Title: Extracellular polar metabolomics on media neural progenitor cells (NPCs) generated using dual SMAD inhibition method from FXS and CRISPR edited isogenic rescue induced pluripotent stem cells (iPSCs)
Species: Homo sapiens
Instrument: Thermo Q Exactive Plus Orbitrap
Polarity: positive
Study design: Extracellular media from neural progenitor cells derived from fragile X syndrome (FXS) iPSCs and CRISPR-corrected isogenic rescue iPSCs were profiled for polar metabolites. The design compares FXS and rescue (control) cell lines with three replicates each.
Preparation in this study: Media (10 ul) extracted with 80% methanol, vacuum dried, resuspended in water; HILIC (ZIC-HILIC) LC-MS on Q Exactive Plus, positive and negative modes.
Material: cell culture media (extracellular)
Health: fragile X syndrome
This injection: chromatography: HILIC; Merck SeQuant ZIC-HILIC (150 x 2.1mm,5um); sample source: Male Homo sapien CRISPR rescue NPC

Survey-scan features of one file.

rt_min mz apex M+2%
7.72 204.179 1.6e5 -
7.72 168.149 1.5e5 -
7.72 128.094 1.3e5 -
7.72 175.086 1.2e5 -
7.72 200.139 1.0e5 -
7.72 232.118 1.0e5 -
7.72 186.196 9.0e4 -
7.72 197.092 8.9e4 -
7.72 179.081 8.7e4 -
7.74 158.128 4.1e5 -
7.74 233.035 4.0e5 -
7.74 234.097 2.6e5 -
7.74 249.144 1.7e5 -
7.74 190.051 1.0e5 -
7.74 314.137 8.9e4 -
7.74 175.119 8.8e4 -
7.74 383.115 7.8e4 -
7.74 161.096 6.7e4 -
7.76 406.071 1.7e5 -
7.76 215.139 1.6e5 -
7.76 289.137 1.4e5 -
7.76 114.128 9.8e4 -
7.76 200.058 9.4e4 -
7.76 141.051 6.6e4 -
7.79 267.155 4.6e5 -
7.79 350.148 3.4e5 -
7.79 213.090 2.7e5 -
7.79 190.107 2.6e5 -
7.79 198.043 2.2e5 -
7.79 235.072 1.9e5 -
7.81 110.067 3.4e5 -
7.81 180.138 1.9e5 -
7.81 156.013 1.7e5 -
7.81 228.086 1.6e5 -
7.81 146.129 1.4e5 -
7.81 266.171 1.4e5 -
7.81 339.373 1.2e5 -
7.81 180.062 1.0e5 -
7.81 110.064 8.9e4 -
7.84 198.087 4.6e5 -
7.84 202.107 4.1e5 -
7.84 212.103 3.7e5 -
7.84 259.573 1.8e5 -
7.84 394.175 1.5e5 -
7.84 200.066 1.5e5 -
7.84 237.123 1.5e5 -
7.84 220.040 1.2e5 -
7.84 234.054 1.1e5 -
7.84 170.096 8.8e4 -
7.84 147.092 7.9e4 -
7.86 89.108 4.5e5 -
7.86 252.048 3.1e5 -
7.86 297.111 3.0e5 -
7.86 184.097 2.8e5 -
7.86 256.129 2.7e5 -
7.86 118.134 2.0e5 -
7.86 251.160 1.7e5 -
7.86 232.040 1.4e5 -
7.86 180.076 1.2e5 -
7.86 239.122 1.1e5 -
7.86 164.128 9.3e4 -
7.88 144.065 4.4e5 -
7.88 166.086 3.3e5 -
7.88 194.033 3.1e5 -
7.88 182.092 2.9e5 -
7.88 107.090 2.2e5 -
7.88 204.113 2.1e5 -
7.88 282.108 1.8e5 -
7.88 218.092 1.8e5 -
7.88 367.164 1.7e5 -
7.88 213.142 1.6e5 -
7.88 206.129 1.3e5 -
7.88 190.055 1.1e5 -
7.88 124.041 9.1e4 -
7.91 148.087 4.3e5 -
7.91 156.056 3.6e5 -
7.91 189.113 2.6e5 -
7.91 138.066 2.3e5 -
7.91 150.102 1.5e5 -
7.91 110.077 1.5e5 -
7.91 158.030 1.5e5 -
7.91 199.056 1.5e5 -
7.91 208.108 1.4e5 -
7.91 252.191 1.4e5 -
7.91 153.122 1.4e5 -
7.91 156.092 1.3e5 -
7.91 192.138 7.8e4 -
7.91 210.087 7.5e4 -
7.93 110.076 3.6e5 -
7.93 103.123 1.6e5 -
7.93 385.003 1.5e5 -
7.93 367.065 1.2e5 -
7.93 386.146 1.2e5 -
7.93 253.147 1.1e5 -
7.93 174.102 1.0e5 -
7.95 178.097 3.9e5 -
7.95 181.028 3.1e5 -
7.95 225.144 2.9e5 -
7.95 307.026 2.7e5 -
7.95 152.082 2.7e5 -
7.95 133.074 2.3e5 -
7.95 300.119 2.0e5 -
7.95 183.080 1.9e5 -
7.95 196.108 1.8e5 -
7.95 170.032 1.7e5 -
7.95 155.045 1.6e5 -
7.95 244.079 1.6e5 -
7.95 184.108 1.5e5 -
7.95 125.038 1.5e5 -
7.95 192.076 1.5e5 -
7.95 264.097 1.3e5 -
7.95 134.117 1.2e5 -
7.95 383.115 1.1e5 -
7.95 200.058 1.1e5 -
7.95 248.233 1.0e5 -
7.95 197.139 9.8e4 -
7.95 192.102 9.7e4 -
7.95 160.087 9.6e4 -
7.95 152.056 9.0e4 -
7.95 167.048 7.9e4 -
7.98 151.039 4.0e5 -
7.98 136.048 3.1e5 -
7.98 239.032 2.8e5 -
7.98 296.066 2.7e5 -
7.98 215.556 2.0e5 -
7.98 296.020 2.0e5 -
7.98 209.033 2.0e5 -
7.98 154.059 1.9e5 -
7.98 211.552 1.6e5 -
7.98 254.102 1.4e5 -
7.98 189.160 1.3e5 -
7.98 227.129 1.3e5 -
7.98 261.120 1.1e5 -
7.98 171.552 1.0e5 -
7.98 186.076 9.6e4 -
7.98 405.198 9.3e4 -
8.00 140.002 3.5e5 -
8.00 255.154 2.8e5 -
8.00 390.105 2.1e5 -
8.00 184.045 1.9e5 -
8.00 435.056 1.8e5 -
8.00 143.019 1.5e5 -
8.00 315.107 1.3e5 -
8.00 172.045 1.2e5 -
8.00 306.061 1.0e5 -
8.00 244.097 1.0e5 -
8.00 282.202 9.2e4 -
8.00 238.176 8.0e4 -
8.02 91.059 4.1e5 -
8.02 183.047 3.3e5 -
8.02 250.176 2.1e5 -
8.02 124.024 2.0e5 -
8.02 247.106 1.7e5 -
8.02 272.160 1.5e5 -
8.02 329.064 1.5e5 -
8.05 180.086 4.4e5 -
8.05 198.097 3.0e5 -
8.05 349.109 2.7e5 -
8.05 175.119 2.2e5 -
8.05 97.029 1.6e5 -
8.07 112.112 1.8e5 -
8.07 73.085 1.5e5 -
8.10 296.112 2.6e5 -
8.10 268.186 2.6e5 -
8.10 445.164 2.2e5 -
8.10 231.181 1.7e5 -
8.10 348.070 1.5e5 -
8.10 156.149 1.3e5 -
8.10 124.076 1.2e5 -
8.12 357.107 2.6e5 -
8.12 365.086 2.4e5 -
8.12 353.074 2.3e5 -
8.12 315.127 2.1e5 -
8.12 385.174 1.8e5 -
8.12 402.127 1.7e5 -
8.12 188.092 8.5e4 -
8.14 477.161 4.7e5 -
8.14 130.002 4.5e5 -
8.14 130.064 4.5e5 -
8.14 130.033 4.1e5 -
8.14 147.093 3.7e5 -
8.14 358.218 3.5e5 -
8.14 223.165 2.6e5 -
8.14 154.086 2.1e5 -
8.14 189.087 2.0e5 -
8.14 170.055 2.0e5 -
8.14 461.183 1.9e5 -
8.14 84.051 1.6e5 -
8.14 281.190 1.3e5 -
8.14 84.036 1.1e5 -
8.17 147.018 4.5e5 -
8.17 147.064 4.4e5 -
8.17 147.091 4.3e5 -
8.17 206.128 2.9e5 -
8.17 265.139 2.9e5 -
8.17 202.118 1.8e5 -
8.17 84.020 1.8e5 -
8.17 239.113 1.7e5 -
8.17 84.039 1.5e5 -
8.17 84.037 1.5e5 -
